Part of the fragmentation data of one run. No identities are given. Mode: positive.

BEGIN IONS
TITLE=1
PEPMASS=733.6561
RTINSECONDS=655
59.063 319
60.059 9
184.071 237
195.034 16
237.077 35
369.355 152
370.349 108
636.553 85
674.594 439
733.647 999
END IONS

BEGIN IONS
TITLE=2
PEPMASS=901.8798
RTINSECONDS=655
252.267 51
600.498 57
601.516 380
602.521 999
602.619 568
603.536 304
604.534 627
604.621 44
627.531 56
628.527 47
883.769 157
884.777 173
884.832 43
884.870 61
END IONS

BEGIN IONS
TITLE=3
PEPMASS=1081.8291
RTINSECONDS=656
116.969 49
134.982 13
184.076 20
195.036 810
196.045 9
369.350 8
370.346 19
1081.827 999
END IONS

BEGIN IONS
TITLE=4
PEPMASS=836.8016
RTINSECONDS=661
535.506 15
537.520 612
549.481 17
551.503 50
563.535 999
565.554 33
577.515 163
579.528 10
591.560 33
819.774 141
836.799 536
END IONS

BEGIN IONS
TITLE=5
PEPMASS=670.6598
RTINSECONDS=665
135.117 16
147.118 23
148.120 15
149.132 11
161.133 25
162.136 17
175.148 13
243.211 12
244.213 17
259.242 15
260.247 11
369.350 392
370.354 999
371.357 719
END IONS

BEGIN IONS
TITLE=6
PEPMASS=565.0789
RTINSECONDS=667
116.970 21
195.036 200
268.949 29
295.002 11
310.998 54
329.008 138
353.040 27
371.052 999
565.076 60
END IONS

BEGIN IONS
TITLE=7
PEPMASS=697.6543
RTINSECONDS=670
59.063 999
369.353 31
370.359 231
400.395 64
582.544 342
END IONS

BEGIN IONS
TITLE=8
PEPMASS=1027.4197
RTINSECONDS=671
59.064 11
195.036 17
225.198 16
534.840 29
616.913 47
633.923 98
633.949 43
634.931 999
635.907 11
635.937 125
760.009 150
902.345 47
1027.424 787
END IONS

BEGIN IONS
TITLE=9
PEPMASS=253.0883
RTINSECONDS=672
59.064 505
88.938 33
114.954 38
116.969 842
134.979 63
152.988 29
195.037 999
253.090 106
END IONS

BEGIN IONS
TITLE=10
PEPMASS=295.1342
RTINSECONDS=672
59.064 17
114.951 15
116.968 531
134.979 64
152.989 21
195.036 979
237.083 999
295.135 41
END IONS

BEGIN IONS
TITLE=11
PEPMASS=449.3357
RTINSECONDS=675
59.063 946
116.967 72
195.037 245
196.047 86
255.148 33
366.111 20
388.931 41
449.337 999
END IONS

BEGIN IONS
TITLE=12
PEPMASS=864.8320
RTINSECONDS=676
537.522 13
549.489 11
563.538 217
565.551 859
577.516 187
579.530 52
591.567 999
593.580 48
605.551 45
619.596 26
806.571 28
847.807 179
864.828 814
END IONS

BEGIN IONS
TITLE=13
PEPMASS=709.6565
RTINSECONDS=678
59.063 402
309.188 7
369.349 86
370.336 22
370.347 7
411.043 15
691.737 29
700.937 20
709.652 999
END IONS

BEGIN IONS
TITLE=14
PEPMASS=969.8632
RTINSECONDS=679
600.508 14
603.526 23
604.539 39
648.575 19
669.561 23
669.599 45
670.559 36
670.608 123
671.578 50
671.625 71
672.574 132
672.633 130
952.866 141
969.863 999
END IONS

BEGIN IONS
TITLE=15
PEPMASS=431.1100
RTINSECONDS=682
116.968 160
134.979 40
195.036 657
237.083 999
431.109 99
END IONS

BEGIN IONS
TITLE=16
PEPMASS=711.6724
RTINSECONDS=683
59.063 523
195.034 11
369.349 99
411.409 16
412.342 5
412.354 16
412.393 11
711.674 999
END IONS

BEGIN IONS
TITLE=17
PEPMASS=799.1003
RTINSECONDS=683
217.017 502
393.036 23
411.045 999
587.061 35
605.071 285
799.099 169
END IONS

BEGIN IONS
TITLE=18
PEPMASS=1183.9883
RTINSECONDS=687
427.353 10
429.370 733
430.376 21
445.364 230
487.420 8
503.420 18
600.519 8
601.512 10
603.532 19
604.524 10
667.523 12
882.748 9
884.769 15
1183.986 999
END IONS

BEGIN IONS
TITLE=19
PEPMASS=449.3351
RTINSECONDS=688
59.063 999
116.968 39
177.091 36
195.037 157
196.038 38
197.040 58
255.094 54
255.126 37
255.185 39
272.977 36
284.961 37
391.079 49
391.236 39
449.337 953
END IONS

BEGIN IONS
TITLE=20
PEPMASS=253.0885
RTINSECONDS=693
59.064 433
88.938 28
114.953 27
116.969 726
134.979 59
152.989 27
195.036 999
253.089 116
END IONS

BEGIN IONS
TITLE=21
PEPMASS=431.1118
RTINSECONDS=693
116.968 154
134.978 26
152.989 12
195.036 684
237.083 999
431.112 97
END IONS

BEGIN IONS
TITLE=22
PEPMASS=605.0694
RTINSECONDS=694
217.018 999
393.029 19
411.045 919
605.074 124
END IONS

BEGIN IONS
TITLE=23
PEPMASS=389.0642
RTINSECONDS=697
116.968 281
134.979 39
152.989 20
195.036 999
329.007 15
371.053 217
389.063 76
END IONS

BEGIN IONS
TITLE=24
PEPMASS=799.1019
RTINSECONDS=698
217.018 679
393.042 18
411.045 999
587.063 50
605.075 364
799.106 182
END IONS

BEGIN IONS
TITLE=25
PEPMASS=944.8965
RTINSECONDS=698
369.348 109
575.509 127
577.496 139
601.516 159
621.626 53
643.566 121
645.610 819
647.577 94
647.632 892
649.641 128
671.632 373
673.640 55
927.875 225
944.893 999
END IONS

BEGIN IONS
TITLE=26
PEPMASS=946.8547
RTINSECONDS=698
257.224 11
367.337 24
369.353 35
623.578 20
646.603 10
647.570 273
648.635 12
649.584 926
673.604 13
929.814 10
946.846 999
END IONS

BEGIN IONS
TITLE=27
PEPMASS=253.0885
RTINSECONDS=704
59.063 439
88.938 27
114.953 26
116.969 722
134.979 58
152.989 25
195.036 999
253.089 123
END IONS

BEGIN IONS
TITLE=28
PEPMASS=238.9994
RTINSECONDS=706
59.053 56
77.041 43
88.937 31
105.034 235
116.968 471
117.971 175
118.973 43
136.989 31
160.987 51
163.075 465
180.978 109
196.040 153
197.041 494
239.000 999
END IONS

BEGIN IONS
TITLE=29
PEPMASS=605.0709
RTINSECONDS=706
217.017 999
217.106 11
393.031 15
411.045 899
519.938 10
544.944 10
587.079 11
605.070 132
END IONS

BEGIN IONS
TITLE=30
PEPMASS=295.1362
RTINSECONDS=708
59.063 13
114.953 15
116.968 544
134.979 66
152.990 23
195.036 981
196.038 12
237.083 999
295.135 46
END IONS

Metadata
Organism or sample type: Homo sapiens
Study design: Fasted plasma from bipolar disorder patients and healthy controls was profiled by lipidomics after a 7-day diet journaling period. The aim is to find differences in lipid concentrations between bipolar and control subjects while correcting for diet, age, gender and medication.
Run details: material: fasted plasma; method: positive mode QTOF; clinical group: bipolar disorder (type I)
Data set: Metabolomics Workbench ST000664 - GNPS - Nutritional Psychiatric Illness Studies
